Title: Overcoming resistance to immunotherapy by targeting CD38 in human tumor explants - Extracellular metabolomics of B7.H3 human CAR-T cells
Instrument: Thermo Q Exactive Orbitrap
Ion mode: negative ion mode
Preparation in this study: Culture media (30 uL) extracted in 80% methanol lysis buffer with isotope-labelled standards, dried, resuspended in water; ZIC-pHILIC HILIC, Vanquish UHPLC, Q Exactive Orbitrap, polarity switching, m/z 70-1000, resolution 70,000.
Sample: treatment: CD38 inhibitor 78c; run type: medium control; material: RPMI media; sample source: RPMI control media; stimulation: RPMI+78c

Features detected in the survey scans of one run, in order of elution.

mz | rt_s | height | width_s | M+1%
303.051 | 465 | 4.6e5 | 14 | -
122.975 | 465 | 3.5e5 | 15 | -
400.035 | 465 | 3.0e5 | 8 | -
450.089 | 465 | 2.6e5 | 9 | -
304.047 | 467 | 2.1e6 | 13 | -
300.039 | 467 | 1.5e6 | 52 | -
231.062 | 467 | 1.4e6 | 39 | 17
405.078 | 467 | 6.8e5 | 10 | -
371.986 | 467 | 4.7e5 | 9 | -
533.161 | 467 | 4.0e5 | 15 | -
224.002 | 467 | 3.5e5 | 14 | -
194.905 | 468 | 9.0e5 | 22 | -
382.062 | 468 | 8.3e5 | 32 | -
364.000 | 468 | 7.3e5 | 12 | -
131.017 | 468 | 7.1e5 | 7 | -
364.051 | 468 | 5.3e5 | 14 | -
294.009 | 468 | 5.0e5 | 16 | -
381.077 | 469 | 1.9e6 | 30 | 15
390.048 | 469 | 3.9e5 | 9 | -
330.046 | 469 | 3.7e5 | 22 | -
439.089 | 470 | 1.2e6 | 22 | 20
360.011 | 470 | 7.6e5 | 28 | -
235.045 | 470 | 6.3e5 | 31 | -
127.040 | 470 | 3.4e5 | 23 | -
475.019 | 470 | 2.8e5 | 9 | -
187.024 | 471 | 1.9e6 | 17 | 9
170.996 | 471 | 1.8e6 | 14 | -
402.085 | 471 | 5.7e5 | 10 | -
322.077 | 471 | 4.6e5 | 13 | -
438.093 | 471 | 3.8e5 | 16 | -
222.098 | 471 | 3.6e5 | 9 | -
394.098 | 471 | 3.4e5 | 10 | -
396.046 | 471 | 2.8e5 | 10 | -
448.114 | 472 | 1.7e6 | 16 | -
135.045 | 472 | 1.2e6 | 47 | -
573.075 | 472 | 6.8e5 | 15 | -
371.045 | 472 | 6.5e5 | 13 | -
530.167 | 472 | 3.5e5 | 12 | -
351.141 | 472 | 2.7e5 | 10 | -
71.014 | 473 | 2.5e6 | 6 | -
131.017 | 473 | 1.2e6 | 6 | -
465.105 | 473 | 7.8e5 | 16 | -
103.999 | 473 | 7.1e5 | 66 | -
420.082 | 473 | 6.9e5 | 11 | -
397.042 | 473 | 6.4e5 | 12 | -
397.115 | 473 | 5.8e5 | 14 | -
203.036 | 473 | 3.7e5 | 23 | -
438.984 | 473 | 2.9e5 | 10 | -
421.079 | 475 | 2.0e6 | 15 | 16
317.051 | 475 | 8.6e5 | 22 | 23
227.078 | 475 | 6.8e5 | 12 | -
572.078 | 475 | 5.7e5 | 17 | -
365.072 | 475 | 3.8e5 | 26 | -
403.115 | 475 | 3.6e5 | 15 | -
261.108 | 476 | 1.4e6 | 15 | -
480.120 | 476 | 7.2e5 | 9 | -
449.157 | 476 | 3.8e5 | 11 | -
327.038 | 476 | 3.7e5 | 13 | -
481.117 | 477 | 1.2e6 | 10 | 23
135.945 | 477 | 9.7e5 | 43 | -
218.030 | 477 | 7.7e5 | 40 | -
548.058 | 477 | 5.1e5 | 24 | -
290.051 | 477 | 4.5e5 | 21 | -
657.151 | 477 | 4.1e5 | 11 | -
115.020 | 477 | 4.0e5 | 12 | -
437.110 | 477 | 3.8e5 | 18 | -
444.085 | 477 | 3.6e5 | 21 | -
531.127 | 477 | 3.5e5 | 14 | -
452.151 | 477 | 3.0e5 | 11 | -
468.103 | 478 | 2.4e6 | 17 | -
377.088 | 478 | 2.3e6 | 23 | -
282.033 | 478 | 1.9e6 | 22 | -
337.094 | 478 | 1.8e6 | 11 | 11
445.082 | 478 | 1.7e6 | 20 | 17
151.996 | 478 | 1.4e6 | 37 | -
165.040 | 478 | 1.2e6 | 23 | -
205.052 | 478 | 1.1e6 | 22 | -
278.980 | 478 | 1.0e6 | 14 | -
481.099 | 478 | 9.1e5 | 20 | -
411.094 | 478 | 8.1e5 | 20 | -
187.041 | 478 | 7.8e5 | 17 | -
234.061 | 478 | 7.0e5 | 36 | -
571.075 | 478 | 6.9e5 | 20 | -
396.095 | 478 | 6.9e5 | 28 | -
463.092 | 478 | 6.8e5 | 20 | -
422.111 | 478 | 5.4e5 | 18 | -
395.099 | 478 | 5.2e5 | 21 | -
336.098 | 478 | 5.1e5 | 15 | -
137.940 | 478 | 4.3e5 | 36 | -
478.100 | 478 | 4.2e5 | 22 | -
276.077 | 478 | 4.2e5 | 13 | -
289.960 | 478 | 4.1e5 | 26 | -
365.090 | 478 | 4.0e5 | 18 | -
453.105 | 478 | 3.9e5 | 21 | -
633.133 | 478 | 3.1e5 | 14 | -
159.029 | 478 | 2.6e5 | 8 | -
362.089 | 478 | 2.5e5 | 24 | -
348.074 | 479 | 2.3e6 | 21 | -
471.078 | 479 | 2.2e6 | 20 | 22
547.167 | 479 | 1.1e6 | 11 | 23
162.040 | 479 | 9.7e5 | 28 | -
307.083 | 479 | 9.6e5 | 22 | -
96.977 | 479 | 7.0e5 | 79 | -
553.160 | 479 | 6.9e5 | 13 | -
320.078 | 479 | 6.1e5 | 14 | -
406.079 | 479 | 6.1e5 | 24 | -
308.098 | 479 | 5.8e5 | 21 | -
284.038 | 479 | 5.6e5 | 13 | -
95.014 | 479 | 5.4e5 | 15 | -
100.040 | 479 | 5.3e5 | 31 | -
566.135 | 479 | 4.9e5 | 14 | -
434.110 | 479 | 4.8e5 | 33 | -
387.056 | 479 | 4.7e5 | 25 | -
447.095 | 479 | 4.4e5 | 25 | -
132.030 | 479 | 3.4e5 | 16 | -
495.105 | 479 | 3.4e5 | 16 | -
334.094 | 479 | 3.0e5 | 20 | -
435.094 | 479 | 2.8e5 | 21 | -
757.203 | 479 | 2.7e5 | 8 | -
427.072 | 479 | 2.7e5 | 11 | -
245.999 | 479 | 2.6e5 | 20 | -
215.032 | 480 | 1.7e6 | 14 | 14
293.051 | 480 | 1.6e6 | 28 | -
85.029 | 480 | 1.5e6 | 21 | -
397.079 | 480 | 1.4e6 | 21 | 18
149.045 | 480 | 1.4e6 | 11 | -
86.024 | 480 | 7.7e5 | 33 | -
229.035 | 480 | 5.9e5 | 24 | -
206.030 | 480 | 5.2e5 | 31 | -
288.052 | 480 | 4.7e5 | 24 | -
116.928 | 480 | 3.8e5 | 46 | -
204.051 | 480 | 3.1e5 | 32 | -
546.170 | 480 | 3.1e5 | 11 | -
743.205 | 480 | 2.8e5 | 10 | -
157.014 | 480 | 2.7e5 | 29 | -
269.087 | 480 | 2.7e5 | 10 | -
829.111 | 480 | 2.6e5 | 29 | -
323.062 | 481 | 2.8e6 | 24 | -
394.079 | 481 | 2.2e6 | 20 | 19
378.072 | 481 | 1.8e6 | 22 | -
277.073 | 481 | 1.4e6 | 16 | -
470.082 | 481 | 1.1e6 | 17 | -
364.069 | 481 | 1.0e6 | 22 | -
91.778 | 481 | 5.0e5 | 14 | -
659.129 | 481 | 4.7e5 | 16 | -
349.093 | 481 | 4.6e5 | 18 | -
391.068 | 481 | 4.5e5 | 17 | -
377.072 | 481 | 4.3e5 | 20 | -
375.091 | 481 | 4.3e5 | 16 | -
419.034 | 481 | 4.1e5 | 25 | -
392.080 | 481 | 4.0e5 | 15 | -
563.140 | 481 | 2.7e5 | 6 | -
480.102 | 481 | 2.6e5 | 15 | -
496.054 | 481 | 2.6e5 | 24 | -
409.079 | 481 | 2.5e5 | 25 | -
383.064 | 481 | 2.5e5 | 13 | -
216.051 | 481 | 2.5e5 | 56 | -
511.110 | 483 | 1.0e6 | 17 | 17
349.058 | 483 | 1.0e6 | 28 | -
350.089 | 483 | 9.1e5 | 21 | 19
393.083 | 483 | 7.8e5 | 20 | -
616.086 | 483 | 7.6e5 | 32 | 33
367.136 | 483 | 7.3e5 | 14 | -
580.130 | 483 | 6.0e5 | 13 | 33
347.078 | 483 | 5.7e5 | 22 | -
277.085 | 483 | 5.7e5 | 10 | -
349.077 | 483 | 5.3e5 | 18 | -
126.998 | 483 | 5.1e5 | 6 | -
366.132 | 483 | 4.3e5 | 14 | -
423.094 | 483 | 4.0e5 | 21 | -
204.056 | 483 | 3.8e5 | 22 | -
451.111 | 483 | 3.7e5 | 23 | -
393.102 | 483 | 3.7e5 | 17 | -
352.093 | 483 | 3.4e5 | 14 | -
306.100 | 483 | 3.3e5 | 22 | -
139.015 | 483 | 3.1e5 | 24 | -
167.970 | 483 | 3.0e5 | 35 | -
485.112 | 483 | 2.7e5 | 21 | -
232.046 | 483 | 2.6e5 | 22 | -
658.132 | 483 | 2.6e5 | 15 | -
353.156 | 483 | 2.5e5 | 14 | -
153.016 | 484 | 1.1e6 | 16 | -
366.072 | 484 | 5.3e5 | 18 | -
319.066 | 484 | 5.0e5 | 28 | -
358.045 | 484 | 4.8e5 | 10 | -
242.051 | 484 | 4.4e5 | 15 | -
73.029 | 484 | 4.4e5 | 21 | -
305.000 | 484 | 3.5e5 | 31 | -
371.082 | 484 | 3.4e5 | 17 | -
359.119 | 484 | 3.1e5 | 14 | -
209.030 | 484 | 3.1e5 | 25 | -
348.062 | 484 | 3.1e5 | 23 | -
102.027 | 484 | 2.9e5 | 26 | -
148.991 | 484 | 2.9e5 | 20 | -
121.050 | 484 | 2.7e5 | 71 | -
102.019 | 484 | 2.7e5 | 43 | -
125.024 | 485 | 1.5e6 | 24 | -
131.035 | 485 | 1.5e6 | 17 | -
200.104 | 485 | 7.8e5 | 17 | -
351.056 | 485 | 6.8e5 | 14 | -
164.056 | 485 | 5.3e5 | 17 | -
115.040 | 485 | 3.9e5 | 59 | -
190.044 | 485 | 3.2e5 | 10 | -
550.057 | 485 | 2.7e5 | 22 | -
392.101 | 485 | 2.6e5 | 18 | -
492.103 | 486 | 1.9e6 | 20 | -
359.042 | 486 | 1.6e6 | 13 | 13
450.104 | 486 | 1.3e6 | 20 | -
255.062 | 486 | 1.0e6 | 12 | -
351.109 | 486 | 8.2e5 | 13 | -
511.127 | 486 | 8.2e5 | 12 | -
510.129 | 486 | 6.2e5 | 11 | -
285.025 | 486 | 5.2e5 | 29 | -
97.029 | 486 | 4.0e5 | 25 | -
110.024 | 486 | 4.0e5 | 58 | -
491.084 | 486 | 2.8e5 | 25 | -
262.056 | 487 | 1.6e6 | 25 | -
153.066 | 487 | 1.6e6 | 10 | -
126.999 | 487 | 6.5e5 | 10 | -
83.014 | 487 | 6.3e5 | 20 | -
295.079 | 487 | 6.1e5 | 10 | -
127.999 | 487 | 5.9e5 | 43 | -
499.141 | 487 | 5.5e5 | 14 | -
496.147 | 487 | 4.5e5 | 14 | -
324.065 | 487 | 4.4e5 | 20 | -
124.040 | 487 | 4.2e5 | 79 | -
580.258 | 487 | 4.0e5 | 32 | -
308.079 | 487 | 3.2e5 | 13 | -
121.040 | 487 | 3.2e5 | 48 | -
283.068 | 487 | 3.0e5 | 29 | -
103.003 | 488 | 2.4e6 | 5 | -
102.056 | 488 | 1.6e6 | 14 | -
123.056 | 488 | 1.2e6 | 12 | -
549.055 | 488 | 1.0e6 | 23 | -
144.030 | 488 | 5.4e5 | 41 | -
219.175 | 488 | 5.2e5 | 84 | -
126.999 | 488 | 4.2e5 | 6 | -
321.063 | 488 | 3.6e5 | 14 | -
395.063 | 488 | 3.4e5 | 17 | -
427.052 | 488 | 3.2e5 | 15 | -
180.015 | 488 | 2.9e5 | 10 | -
597.074 | 488 | 2.8e5 | 22 | -
225.040 | 488 | 2.5e5 | 37 | -
360.062 | 490 | 7.7e5 | 12 | -
143.107 | 490 | 3.1e5 | 75 | -
122.024 | 490 | 2.7e5 | 76 | -
204.014 | 491 | 3.6e5 | 20 | -
146.082 | 491 | 3.2e5 | 20 | -
399.090 | 491 | 3.0e5 | 30 | -
539.122 | 492 | 5.7e5 | 8 | -
343.088 | 492 | 4.0e5 | 13 | -
538.125 | 492 | 4.0e5 | 5 | -
335.078 | 492 | 3.2e5 | 29 | -
190.072 | 493 | 9.9e5 | 9 | -
478.136 | 493 | 9.9e5 | 9 | 28
326.090 | 493 | 6.5e5 | 10 | -
313.020 | 493 | 6.2e5 | 12 | -
336.074 | 493 | 5.9e5 | 10 | -
417.010 | 493 | 5.7e5 | 10 | -
533.024 | 493 | 4.4e5 | 7 | -
447.061 | 493 | 4.2e5 | 9 | -
372.970 | 493 | 4.1e5 | 7 | -
455.047 | 493 | 4.1e5 | 9 | -
204.998 | 493 | 3.6e5 | 15 | -
232.924 | 493 | 3.1e5 | 36 | -
454.051 | 493 | 2.8e5 | 7 | -
390.048 | 493 | 2.6e5 | 15 | -
409.024 | 494 | 2.3e6 | 13 | 16
330.051 | 494 | 8.0e5 | 18 | -
189.004 | 494 | 6.3e5 | 30 | -
408.028 | 494 | 5.9e5 | 13 | -
198.954 | 494 | 4.2e5 | 22 | -
504.079 | 494 | 3.6e5 | 14 | -
371.986 | 494 | 3.5e5 | 9 | -
375.056 | 494 | 3.1e5 | 26 | -
333.062 | 494 | 3.1e5 | 22 | -
416.013 | 494 | 2.8e5 | 7 | -
76.970 | 495 | 1.4e6 | 71 | -
243.050 | 495 | 1.4e6 | 30 | -
344.975 | 495 | 8.0e5 | 8 | -
362.986 | 495 | 7.9e5 | 12 | -
247.093 | 495 | 7.9e5 | 9 | -
116.983 | 495 | 7.3e5 | 31 | -
290.033 | 495 | 6.3e5 | 15 | -
309.021 | 495 | 5.8e5 | 15 | -
487.002 | 495 | 5.4e5 | 10 | -
172.001 | 495 | 5.3e5 | 18 | -
202.035 | 495 | 4.9e5 | 40 | -
165.019 | 495 | 4.1e5 | 21 | -
458.041 | 495 | 3.7e5 | 7 | -
230.066 | 495 | 3.1e5 | 20 | -
482.115 | 495 | 3.1e5 | 9 | -
380.063 | 495 | 2.9e5 | 7 | -
343.979 | 495 | 2.9e5 | 7 | -
477.140 | 495 | 2.9e5 | 9 | -
364.039 | 495 | 2.7e5 | 8 | -
320.062 | 496 | 1.1e6 | 13 | -
88.004 | 496 | 9.2e5 | 28 | -
368.124 | 496 | 8.6e5 | 9 | -
348.080 | 496 | 8.2e5 | 8 | -
462.105 | 496 | 6.4e5 | 10 | -
173.081 | 496 | 4.2e5 | 9 | -
272.077 | 496 | 3.5e5 | 13 | -
503.111 | 496 | 2.6e5 | 9 | -
200.056 | 498 | 2.8e6 | 13 | 11
345.026 | 498 | 1.2e6 | 16 | -
334.058 | 498 | 1.1e6 | 15 | -
380.100 | 498 | 9.4e5 | 9 | 18
200.067 | 498 | 7.0e5 | 10 | -
377.062 | 498 | 3.3e5 | 9 | -
433.079 | 498 | 3.2e5 | 18 | -
457.062 | 498 | 2.6e5 | 16 | -
363.022 | 499 | 1.1e6 | 14 | -
370.061 | 499 | 8.9e5 | 9 | -
480.153 | 499 | 8.6e5 | 8 | -
372.114 | 499 | 7.0e5 | 9 | -
454.119 | 499 | 6.5e5 | 13 | 26
91.022 | 499 | 5.0e5 | 76 | -
389.073 | 499 | 4.9e5 | 18 | -
166.034 | 499 | 4.4e5 | 10 | -
376.049 | 499 | 3.7e5 | 15 | -
243.061 | 499 | 3.5e5 | 13 | -
170.052 | 499 | 2.5e5 | 9 | -
258.982 | 500 | 9.5e5 | 14 | -
260.979 | 500 | 9.4e5 | 14 | -
179.018 | 500 | 4.1e5 | 12 | -
344.030 | 500 | 3.5e5 | 16 | -
334.074 | 500 | 2.6e5 | 7 | -
370.140 | 501 | 1.9e6 | 8 | -
495.115 | 501 | 1.6e6 | 12 | 21
245.114 | 501 | 1.5e6 | 12 | 10
381.084 | 501 | 1.4e6 | 10 | 19
95.980 | 501 | 1.0e6 | 79 | -
363.073 | 501 | 6.8e5 | 12 | -
451.125 | 501 | 6.0e5 | 10 | -
380.088 | 501 | 4.6e5 | 35 | -
346.117 | 501 | 4.1e5 | 8 | -
494.119 | 501 | 3.9e5 | 9 | -
309.099 | 501 | 3.3e5 | 12 | -
543.153 | 501 | 3.1e5 | 9 | -
206.071 | 501 | 2.9e5 | 13 | -
370.014 | 502 | 6.0e5 | 9 | -
178.844 | 502 | 3.9e5 | 9 | -
515.158 | 502 | 2.5e5 | 8 | -
207.068 | 503 | 9.2e5 | 16 | -
163.061 | 503 | 8.0e5 | 12 | -
271.959 | 503 | 7.5e5 | 13 | -
391.116 | 503 | 5.6e5 | 8 | -
372.011 | 503 | 5.4e5 | 8 | -
373.069 | 503 | 4.4e5 | 9 | -
180.842 | 503 | 2.9e5 | 8 | -
272.943 | 504 | 2.7e6 | 10 | 8
294.082 | 504 | 9.4e5 | 10 | 19
280.977 | 504 | 7.9e5 | 6 | -
269.961 | 504 | 7.5e5 | 13 | -
142.917 | 504 | 7.0e5 | 13 | -
114.031 | 504 | 6.3e5 | 15 | -
254.881 | 504 | 4.0e5 | 10 | -
290.990 | 504 | 3.8e5 | 8 | -
366.969 | 504 | 3.6e5 | 8 | -
252.883 | 504 | 3.5e5 | 9 | -
475.110 | 504 | 3.3e5 | 9 | -
362.026 | 504 | 2.9e5 | 12 | -
369.084 | 504 | 2.7e5 | 12 | -
130.051 | 504 | 2.5e5 | 77 | -
270.945 | 506 | 2.6e6 | 10 | -
282.975 | 506 | 8.4e5 | 6 | -
140.919 | 506 | 8.0e5 | 10 | -
258.945 | 506 | 6.1e5 | 8 | -
345.103 | 506 | 5.2e5 | 21 | -
226.938 | 506 | 5.0e5 | 9 | -
239.030 | 506 | 4.9e5 | 7 | -
249.024 | 506 | 4.4e5 | 16 | -
345.074 | 506 | 4.4e5 | 10 | -
224.940 | 506 | 4.3e5 | 10 | -
163.017 | 506 | 4.2e5 | 6 | -
288.992 | 506 | 3.9e5 | 8 | -
247.994 | 506 | 3.8e5 | 7 | -
364.971 | 506 | 3.6e5 | 8 | -
212.056 | 507 | 2.7e6 | 9 | 10
354.108 | 507 | 2.2e6 | 7 | -
284.048 | 507 | 1.2e6 | 10 | -
128.983 | 507 | 6.6e5 | 23 | -
319.078 | 507 | 6.3e5 | 35 | -
331.078 | 507 | 6.0e5 | 10 | -
178.815 | 507 | 5.5e5 | 7 | -
365.083 | 507 | 5.5e5 | 8 | -
331.053 | 507 | 5.4e5 | 7 | -
122.072 | 507 | 5.4e5 | 8 | -
109.040 | 507 | 3.6e5 | 12 | -
222.764 | 507 | 3.5e5 | 12 | -
176.817 | 507 | 3.3e5 | 7 | -
304.680 | 507 | 2.8e5 | 5 | -
133.014 | 508 | 1.8e6 | 32 | -
180.813 | 508 | 3.1e5 | 7 | -
306.677 | 508 | 2.5e5 | 5 | -
246.964 | 509 | 4.5e5 | 7 | -
172.072 | 509 | 4.0e5 | 17 | -
266.930 | 509 | 3.2e5 | 5 | -
264.932 | 509 | 2.9e5 | 7 | -
